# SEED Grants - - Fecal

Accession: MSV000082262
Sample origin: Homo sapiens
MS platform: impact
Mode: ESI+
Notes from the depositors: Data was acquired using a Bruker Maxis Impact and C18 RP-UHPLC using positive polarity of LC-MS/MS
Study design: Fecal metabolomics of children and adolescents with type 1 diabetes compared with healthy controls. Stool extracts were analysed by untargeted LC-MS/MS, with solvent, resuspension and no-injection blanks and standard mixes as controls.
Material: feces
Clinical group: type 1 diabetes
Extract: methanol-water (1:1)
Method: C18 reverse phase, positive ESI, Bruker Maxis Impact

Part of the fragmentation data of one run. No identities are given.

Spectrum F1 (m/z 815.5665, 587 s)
|mass/charge|rel_int|
|---|---|
|117.0929|1|
|157.1040|1|
|175.1326|1|
|186.1264|1|
|337.1092|1|
|447.2955|1|
|505.3353|1|
|563.3845|1|
|621.4192|1|
|679.4756|1|
|795.5466|1|
|815.5682|100|

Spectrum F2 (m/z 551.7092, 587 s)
|mass/charge|rel_int|
|---|---|
|90.9769|6|
|158.9629|3|
|216.9244|4|
|338.1086|3|
|551.7111|100|

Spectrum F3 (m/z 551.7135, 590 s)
|mass/charge|rel_int|
|---|---|
|90.9781|4|
|142.9403|9|
|216.9228|4|
|226.9537|5|
|337.1108|2|
|339.1053|2|
|551.7102|100|

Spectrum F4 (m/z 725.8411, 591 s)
|mass/charge|rel_int|
|---|---|
|90.9760|1|
|216.9236|3|
|409.2765|2|
|438.2914|2|
|447.2971|1|
|467.3181|1|
|496.3360|2|
|525.3658|1|
|545.3726|1|
|592.4922|2|
|593.5025|1|
|621.4042|1|
|722.4808|2|
|723.4946|2|
|723.5573|1|
|724.2371|1|
|725.8392|100|

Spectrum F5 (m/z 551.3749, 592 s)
|mass/charge|rel_int|
|---|---|
|142.9390|25|
|240.9202|3|
|337.1044|6|
|338.1095|3|
|551.3747|100|

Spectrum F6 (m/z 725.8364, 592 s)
|mass/charge|rel_int|
|---|---|
|117.0941|2|
|158.9661|2|
|226.9536|3|
|313.1985|2|
|351.2281|2|
|380.2599|2|
|409.2764|2|
|438.2959|2|
|525.3546|2|
|554.3824|2|
|621.4246|2|
|679.4634|2|
|722.5526|2|
|723.5616|2|
|724.2408|2|
|725.8382|100|

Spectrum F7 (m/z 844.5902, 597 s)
|mass/charge|rel_int|
|---|---|
|117.0916|1|
|226.9547|2|
|390.2516|1|
|447.2901|1|
|621.4250|1|
|638.7863|1|
|679.4703|1|
|802.9037|2|
|803.2227|2|
|803.5574|1|
|803.8988|1|
|815.5654|3|
|816.0658|2|
|827.0647|1|
|841.5880|6|
|841.8445|1|
|841.9223|9|
|842.2582|8|
|842.5833|5|
|842.8679|1|
|842.9241|3|
|844.5875|100|

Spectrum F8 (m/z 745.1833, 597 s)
|mass/charge|rel_int|
|---|---|
|157.1068|2|
|158.9663|4|
|226.9532|10|
|262.2558|7|
|265.9648|5|
|270.9798|4|
|280.2648|3|
|438.2869|5|
|467.3188|3|
|496.3346|3|
|725.4978|15|
|725.8423|10|
|726.1694|4|
|726.5101|3|
|741.5891|11|
|742.2986|2|
|742.5329|3|
|742.5863|6|
|743.0170|2|
|743.3922|2|
|743.5445|4|
|745.1842|100|

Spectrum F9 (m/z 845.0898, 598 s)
|mass/charge|rel_int|
|---|---|
|117.0914|1|
|505.3323|1|
|802.9016|1|
|803.2272|1|
|803.9117|1|
|841.5825|3|
|841.9261|4|
|842.0732|1|
|842.2570|3|
|842.5869|2|
|842.9348|1|
|843.5820|4|
|845.0899|100|

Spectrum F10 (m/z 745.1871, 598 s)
|mass/charge|rel_int|
|---|---|
|90.9756|2|
|129.9891|2|
|135.0057|2|
|158.9621|2|
|226.9541|5|
|262.2549|10|
|265.9691|5|
|280.2652|3|
|400.2134|2|
|438.3021|3|
|505.3401|3|
|525.3604|2|
|544.5104|4|
|562.5216|3|
|725.4975|5|
|725.8407|7|
|726.1732|4|
|741.5724|8|
|742.5080|2|
|742.5772|5|
|743.2936|2|
|745.1866|100|

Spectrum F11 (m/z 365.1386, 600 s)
|mass/charge|rel_int|
|---|---|
|90.9765|65|
|158.9663|56|
|161.0207|5|
|184.8891|8|
|226.9517|16|
|243.0953|5|
|365.1385|100|

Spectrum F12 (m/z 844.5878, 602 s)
|mass/charge|rel_int|
|---|---|
|447.2987|1|
|505.3400|1|
|563.3843|1|
|621.4210|1|
|679.4664|1|
|737.5078|1|
|841.5907|1|
|841.9259|2|
|842.2609|1|
|842.5902|1|
|844.5884|100|

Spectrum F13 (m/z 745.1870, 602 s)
|mass/charge|rel_int|
|---|---|
|158.9669|2|
|200.9539|1|
|226.9532|4|
|250.2509|2|
|262.2576|12|
|263.2589|4|
|265.9646|2|
|280.2654|3|
|409.2659|2|
|409.7794|1|
|447.2999|1|
|496.3306|2|
|544.5157|4|
|562.5298|1|
|563.5145|1|
|725.5023|2|
|725.8433|3|
|726.1627|2|
|726.5057|1|
|742.4903|1|
|743.4196|1|
|745.1854|100|

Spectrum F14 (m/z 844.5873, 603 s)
|mass/charge|rel_int|
|---|---|
|389.2553|1|
|505.3392|1|
|563.3798|1|
|621.4194|1|
|679.4605|1|
|737.5103|1|
|841.5943|1|
|841.9196|1|
|842.2550|1|
|842.5985|1|
|844.5884|100|

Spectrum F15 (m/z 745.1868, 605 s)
|mass/charge|rel_int|
|---|---|
|81.0336|1|
|117.0901|1|
|226.9529|4|
|262.2606|3|
|265.9631|2|
|270.9821|2|
|380.2477|1|
|389.2508|1|
|438.2948|2|
|438.7900|2|
|447.2880|1|
|467.3081|2|
|467.8097|2|
|525.3534|2|
|679.4697|1|
|725.5002|2|
|725.8319|2|
|726.1772|1|
|738.5078|1|
|742.4896|1|
|743.5089|1|
|745.1857|100|

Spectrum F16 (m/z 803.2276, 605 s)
|mass/charge|rel_int|
|---|---|
|226.9566|2|
|265.9659|1|
|313.1982|1|
|409.2756|1|
|409.7704|1|
|438.2922|1|
|438.7950|1|
|447.2966|1|
|467.3134|1|
|468.3181|1|
|496.3401|1|
|525.3556|1|
|554.3760|1|
|554.8847|1|
|583.3918|1|
|641.4372|1|
|679.4775|1|
|737.5182|1|
|745.5156|1|
|795.5431|1|
|801.5425|1|
|803.2283|100|

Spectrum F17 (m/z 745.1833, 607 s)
|mass/charge|rel_int|
|---|---|
|135.0041|1|
|158.9654|2|
|226.9522|3|
|265.9631|3|
|322.2059|1|
|409.2714|1|
|438.2895|1|
|447.2943|1|
|467.3047|1|
|496.3376|1|
|505.3460|1|
|525.3525|1|
|554.3787|1|
|563.3754|1|
|583.3992|1|
|621.4272|1|
|725.5005|1|
|737.5067|1|
|742.5207|1|
|742.7668|1|
|743.0148|2|
|745.1857|100|

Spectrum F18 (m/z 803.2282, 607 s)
|mass/charge|rel_int|
|---|---|
|117.0924|1|
|175.1342|1|
|226.9538|2|
|233.1744|1|
|270.9833|1|
|273.1869|1|
|409.2712|1|
|438.2938|1|
|467.3157|2|
|496.3328|1|
|496.8223|1|
|525.3439|1|
|526.3640|1|
|554.3791|2|
|554.8742|1|
|583.3929|1|
|737.5118|1|
|744.8633|1|
|795.5503|1|
|800.5543|1|
|801.3114|1|
|803.2283|100|

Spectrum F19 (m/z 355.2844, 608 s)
|mass/charge|rel_int|
|---|---|
|90.9767|11|
|226.9574|3|
|353.2313|3|
|355.2848|100|

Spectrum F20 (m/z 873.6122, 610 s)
|mass/charge|rel_int|
|---|---|
|175.1331|1|
|186.1243|1|
|226.9541|2|
|265.9635|1|
|337.1104|1|
|389.2454|1|
|447.2957|1|
|505.3372|1|
|563.3749|1|
|592.2698|1|
|593.2778|1|
|621.4168|1|
|679.4718|1|
|737.4908|1|
|738.5034|1|
|739.5139|1|
|803.2375|1|
|844.5920|1|
|845.1003|1|
|870.5851|1|
|871.5883|3|
|873.6085|100|

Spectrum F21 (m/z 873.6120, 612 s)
|mass/charge|rel_int|
|---|---|
|157.1218|1|
|186.1246|1|
|226.9534|2|
|265.9667|1|
|447.2973|1|
|505.3408|1|
|593.2867|1|
|622.4307|1|
|679.4636|1|
|737.5081|1|
|738.5164|1|
|870.5976|1|
|871.5796|1|
|873.6111|100|

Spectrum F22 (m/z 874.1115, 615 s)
|mass/charge|rel_int|
|---|---|
|117.0914|1|
|226.9523|1|
|447.2985|1|
|621.4208|1|
|737.5035|1|
|872.6020|4|
|874.1114|100|

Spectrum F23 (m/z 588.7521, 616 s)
|mass/charge|rel_int|
|---|---|
|142.9404|91|
|158.9658|58|
|216.9241|63|
|226.9532|83|
|240.9204|68|
|320.8711|58|
|351.2221|100|
|387.2410|58|
|389.2508|77|
|447.2928|81|
|505.3426|83|
|564.3772|56|
|585.3726|57|
|586.3815|55|

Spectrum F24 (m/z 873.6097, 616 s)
|mass/charge|rel_int|
|---|---|
|117.0905|1|
|226.9526|1|
|505.3383|1|
|563.3810|1|
|621.4261|1|
|679.4631|1|
|737.5035|1|
|873.6098|100|

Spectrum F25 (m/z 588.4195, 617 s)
|mass/charge|rel_int|
|---|---|
|117.0929|45|
|157.1049|56|
|158.9653|48|
|216.9254|100|
|226.9541|68|
|252.8762|56|
|331.2090|52|
|389.2534|57|
|447.2963|98|
|505.3409|63|
|552.1509|42|
|585.3831|60|

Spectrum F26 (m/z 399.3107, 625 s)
|mass/charge|rel_int|
|---|---|
|129.9878|10|
|396.4622|3|
|397.2977|5|
|397.4670|2|
|399.3098|100|

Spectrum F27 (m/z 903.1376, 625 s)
|mass/charge|rel_int|
|---|---|
|117.0902|1|
|158.9623|1|
|186.1224|1|
|226.9533|5|
|362.9286|2|
|430.9149|1|
|447.2982|1|
|505.3391|1|
|563.3784|1|
|679.4666|1|
|737.5083|1|
|795.5467|1|
|874.1050|1|
|880.9507|1|
|899.6281|1|
|899.9641|1|
|900.2960|1|
|900.9852|1|
|901.2681|1|
|901.5510|1|
|901.6276|6|
|903.1317|100|

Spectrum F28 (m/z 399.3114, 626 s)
|mass/charge|rel_int|
|---|---|
|85.9993|3|
|90.9766|5|
|129.9887|13|
|197.9780|3|
|396.4624|3|
|397.2923|6|
|397.4642|3|
|399.3103|100|

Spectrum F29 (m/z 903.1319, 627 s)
|mass/charge|rel_int|
|---|---|
|117.0919|1|
|226.9520|3|
|362.9255|1|
|389.2562|1|
|430.9191|1|
|447.2972|1|
|505.3377|1|
|621.4286|1|
|679.4648|1|
|737.5162|1|
|795.5453|1|
|880.9557|1|
|899.9633|1|
|900.2950|1|
|901.6194|5|
|903.1320|100|

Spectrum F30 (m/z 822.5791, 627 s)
|mass/charge|rel_int|
|---|---|
|216.9226|2|
|226.9524|7|
|438.2924|2|
|467.3085|1|
|467.8212|2|
|496.3306|2|
|525.8502|1|
|554.3760|2|
|802.8940|9|
|803.2309|13|
|803.5646|8|
|803.8978|2|
|804.2433|2|
|804.5427|1|
|819.5594|1|
|819.7990|3|
|820.0709|2|
|820.4206|1|
|820.5394|1|
|820.7666|2|
|821.0471|2|
|822.5762|100|

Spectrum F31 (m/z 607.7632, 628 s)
|mass/charge|rel_int|
|---|---|
|90.9778|38|
|117.0915|24|
|129.9874|57|
|158.9666|47|
|197.9799|39|
|226.9517|81|
|265.9630|100|
|331.2111|28|
|337.1070|49|
|351.2303|22|
|438.7988|27|
|447.2959|45|
|505.3340|28|
|563.3938|33|
|605.4417|41|
|605.5087|24|

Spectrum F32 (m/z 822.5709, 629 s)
|mass/charge|rel_int|
|---|---|
|158.9665|1|
|216.9229|2|
|218.9212|2|
|226.9548|5|
|409.2773|2|
|438.2902|2|
|447.2907|1|
|467.3090|2|
|554.3796|1|
|583.8976|2|
|802.8985|3|
|803.2242|6|
|803.5610|4|
|803.9023|2|
|804.2302|2|
|819.5639|3|
|819.6279|2|
|819.8260|2|
|820.0764|2|
|820.2001|1|
|820.5583|2|
|822.5760|100|

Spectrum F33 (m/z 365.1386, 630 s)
|mass/charge|rel_int|
|---|---|
|90.9768|27|
|105.0352|3|
|158.9653|23|
|226.9531|8|
|243.1035|8|
|349.2034|2|
|363.2162|5|
|365.1385|100|

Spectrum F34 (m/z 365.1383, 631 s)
|mass/charge|rel_int|
|---|---|
|90.9775|35|
|105.0339|2|
|158.9656|24|
|184.8887|2|
|226.9519|6|
|243.1042|4|
|349.2051|2|
|363.2173|3|
|365.1393|100|

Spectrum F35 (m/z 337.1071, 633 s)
|mass/charge|rel_int|
|---|---|
|135.0040|3|
|149.0641|2|
|335.1849|15|
|335.2237|2|
|337.1076|100|

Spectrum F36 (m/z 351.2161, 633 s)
|mass/charge|rel_int|
|---|---|
|90.9735|8|
|158.9648|5|
|333.2062|12|
|349.1970|32|
|351.2173|100|

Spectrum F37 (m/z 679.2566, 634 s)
|mass/charge|rel_int|
|---|---|
|90.9771|2|
|226.9531|4|
|337.1081|56|
|338.1105|11|
|365.1382|100|
|366.1417|26|
|367.1436|5|
|677.4656|3|
|677.6146|2|

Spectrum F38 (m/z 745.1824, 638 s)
|mass/charge|rel_int|
|---|---|
|90.9774|1|
|129.9880|2|
|135.0052|2|
|158.9649|3|
|197.9746|1|
|216.9236|2|
|226.9534|9|
|265.9659|7|
|266.9669|1|
|270.9795|2|
|389.2608|2|
|496.3313|2|
|729.0117|1|
|741.5375|1|
|742.0067|1|
|742.5240|2|
|742.7185|1|
|743.5065|2|
|743.6110|1|
|745.1844|100|

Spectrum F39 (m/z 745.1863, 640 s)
|mass/charge|rel_int|
|---|---|
|135.0022|2|
|158.9656|5|
|216.9234|2|
|226.9523|12|
|265.9641|11|
|270.9792|4|
|409.7765|2|
|699.4911|3|
|730.4875|2|
|742.5200|3|
|742.7001|2|
|742.9026|3|
|743.5060|2|
|745.1837|100|

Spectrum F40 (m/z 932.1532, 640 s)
|mass/charge|rel_int|
|---|---|
|158.9647|1|
|175.1344|1|
|226.9519|4|
|233.1761|1|
|273.1906|1|
|302.2162|1|
|352.9069|1|
|621.4147|1|
|737.4974|1|
|795.5385|1|
|902.6358|1|
|903.1274|1|
|930.6422|5|
|932.1524|100|

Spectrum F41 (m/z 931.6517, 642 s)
|mass/charge|rel_int|
|---|---|
|117.0922|1|
|135.0040|1|
|157.1084|1|
|157.1240|1|
|158.9658|1|
|215.1502|1|
|216.9227|1|
|226.9531|3|
|256.9654|1|
|337.1068|1|
|389.2565|1|
|447.2923|1|
|563.3937|1|
|621.4155|1|
|680.4706|1|
|737.5038|1|
|795.5474|1|
|931.6514|100|

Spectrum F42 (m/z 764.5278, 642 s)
|mass/charge|rel_int|
|---|---|
|90.9768|3|
|157.1059|1|
|158.9664|2|
|216.9243|5|
|218.9220|2|
|226.9532|20|
|352.8973|2|
|362.9301|1|
|420.8938|1|
|422.8788|2|
|744.8514|7|
|745.1828|6|
|745.5253|7|
|745.8461|2|
|750.2681|1|
|761.0279|2|
|761.2708|2|
|761.5219|3|
|761.7730|2|
|762.0258|2|
|762.6989|2|
|764.5316|100|

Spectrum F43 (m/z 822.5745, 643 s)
|mass/charge|rel_int|
|---|---|
|90.9747|1|
|99.0810|1|
|216.9225|1|
|226.9525|3|
|265.9640|1|
|380.2528|1|
|438.2929|1|
|467.3104|1|
|496.3353|1|
|554.3729|1|
|641.9393|1|
|802.8885|1|
|803.2196|2|
|803.5754|1|
|803.8922|1|
|805.0392|1|
|819.5594|1|
|819.8060|2|
|820.0642|1|
|820.3101|1|
|820.5707|1|
|822.5743|100|

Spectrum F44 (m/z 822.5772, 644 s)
|mass/charge|rel_int|
|---|---|
|216.9227|1|
|226.9564|2|
|265.9667|1|
|409.2672|1|
|438.2891|1|
|467.3111|1|
|496.3297|2|
|496.8380|1|
|554.3766|1|
|583.3981|1|
|612.4210|1|
|802.8762|1|
|803.2296|1|
|803.5453|1|
|804.8047|1|
|819.1472|1|
|819.5566|1|
|819.8105|2|
|820.0529|1|
|820.3588|1|
|820.5703|2|
|822.5761|100|

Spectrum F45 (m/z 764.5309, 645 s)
|mass/charge|rel_int|
|---|---|
|117.0898|2|
|158.9671|3|
|216.9242|4|
|218.9200|1|
|226.9516|10|
|352.9012|2|
|362.9311|1|
|467.3097|2|
|744.8515|2|
|745.1857|3|
|745.5208|1|
|751.1057|1|
|751.3052|1|
|751.5007|1|
|761.0205|2|
|761.5242|2|
|761.6428|1|
|761.7669|1|
|762.0284|1|
|762.7246|1|
|762.9271|2|
|764.5317|100|

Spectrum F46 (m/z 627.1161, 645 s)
|mass/charge|rel_int|
|---|---|
|90.9754|11|
|117.0922|10|
|158.9654|40|
|216.9238|52|
|218.9196|15|
|226.9523|100|
|380.2484|12|
|380.7568|13|
|389.2542|23|
|409.2682|18|
|447.2957|19|
|467.3142|18|
|496.3362|12|
|505.3369|21|
|563.3760|11|
|621.4165|20|
|622.4199|11|
|623.4238|11|
|624.0353|12|
|625.3903|11|

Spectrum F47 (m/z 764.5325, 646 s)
|mass/charge|rel_int|
|---|---|
|90.9787|1|
|157.1030|1|
|158.9648|3|
|175.1362|1|
|216.9236|3|
|218.9209|2|
|226.9537|12|
|294.9422|1|
|430.9210|1|
|447.2965|1|
|467.3158|1|
|525.8578|1|
|744.8531|2|
|745.1915|3|
|745.5115|1|
|745.8586|1|
|751.1152|1|
|761.2878|1|
|761.5073|1|
|762.0028|1|
|762.7232|1|
|764.5331|100|

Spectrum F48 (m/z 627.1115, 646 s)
|mass/charge|rel_int|
|---|---|
|158.9658|45|
|216.9248|65|
|218.9218|12|
|226.9537|100|
|380.2463|18|
|389.2528|17|
|409.2715|15|
|409.7703|10|
|447.2942|28|
|467.3142|14|
|467.8170|15|
|496.3248|12|
|505.3380|15|
|563.3812|10|
|621.4167|16|
|623.6728|13|

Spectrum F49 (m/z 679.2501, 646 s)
|mass/charge|rel_int|
|---|---|
|90.9774|3|
|135.0042|3|
|158.9642|3|
|216.9258|2|
|226.9531|9|
|243.1019|3|
|270.9777|3|
|337.1073|47|
|338.1091|12|
|339.1113|3|
|365.1386|100|
|366.1432|27|
|367.1477|2|
|676.5571|2|
|677.4587|5|

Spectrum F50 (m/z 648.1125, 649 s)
|mass/charge|rel_int|
|---|---|
|90.9763|2|
|129.9879|3|
|158.9657|4|
|226.9534|6|
|243.9390|3|
|337.1073|100|
|338.1104|15|
|628.7648|22|
|629.0989|17|
|629.4289|14|
|629.7639|5|
|648.1102|30|

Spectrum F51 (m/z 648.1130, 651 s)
|mass/charge|rel_int|
|---|---|
|158.9645|3|
|226.9517|4|
|337.1065|100|
|338.1098|11|
|628.7661|12|
|629.1019|13|
|629.4285|9|
|648.1109|77|

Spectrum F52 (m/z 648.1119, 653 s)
|mass/charge|rel_int|
|---|---|
|158.9639|2|
|226.9543|3|
|265.9664|1|
|337.1059|59|
|338.1110|11|
|628.7692|8|
|629.0975|4|
|629.4255|2|
|648.1108|100|

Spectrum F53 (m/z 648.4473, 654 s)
|mass/charge|rel_int|
|---|---|
|158.9626|1|
|226.9513|2|
|337.1065|45|
|338.1113|6|
|628.7728|2|
|629.1008|2|
|629.4312|1|
|648.4476|100|

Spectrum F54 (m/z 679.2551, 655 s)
|mass/charge|rel_int|
|---|---|
|90.9760|3|
|135.0037|5|
|158.9651|6|
|226.9542|7|
|270.9824|5|
|337.1073|44|
|338.1114|4|
|365.1382|100|
|366.1408|21|
|367.1422|4|
|648.4460|2|
|677.4495|2|

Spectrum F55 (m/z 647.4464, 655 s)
|mass/charge|rel_int|
|---|---|
|117.0904|4|
|158.9653|3|
|226.9532|6|
|337.1069|100|
|338.1100|9|
|380.2489|3|
|447.2932|2|
|505.3366|3|
|621.4230|2|
|628.7653|4|
|629.0931|4|
|629.4577|2|
|647.4400|28|

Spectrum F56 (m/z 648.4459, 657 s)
|mass/charge|rel_int|
|---|---|
|158.9648|1|
|226.9541|1|
|337.1069|17|
|338.1088|3|
|447.2952|1|
|648.4470|100|

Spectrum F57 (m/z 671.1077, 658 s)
|mass/charge|rel_int|
|---|---|
|90.9781|3|
|129.9896|3|
|158.9657|6|
|226.9529|15|
|265.9642|14|
|647.4363|4|
|647.7754|2|
|648.1101|87|
|648.4474|100|
|648.6458|2|
|648.7795|62|
|648.9742|2|
|649.1163|32|
|649.4410|8|
|649.7879|3|
|669.4285|2|

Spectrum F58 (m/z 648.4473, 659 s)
|mass/charge|rel_int|
|---|---|
|226.9527|1|
|337.1074|15|
|338.1109|2|
|447.2967|1|
|505.3372|1|
|648.4473|100|

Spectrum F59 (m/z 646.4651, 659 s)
|mass/charge|rel_int|
|---|---|
|157.1051|4|
|158.9667|5|
|226.9533|12|
|265.9662|5|
|331.2094|4|
|337.1081|100|
|338.1100|4|
|380.7489|4|
|389.2554|6|
|409.2693|4|
|447.2989|7|
|505.3380|6|
|563.3832|7|
|621.4243|7|

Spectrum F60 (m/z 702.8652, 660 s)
|mass/charge|rel_int|
|---|---|
|90.9768|6|
|158.9656|29|
|226.9531|100|
|227.9536|3|
|294.9379|5|
|362.9296|13|
|365.1377|9|
|430.9128|5|
|648.1123|4|
|648.4587|3|
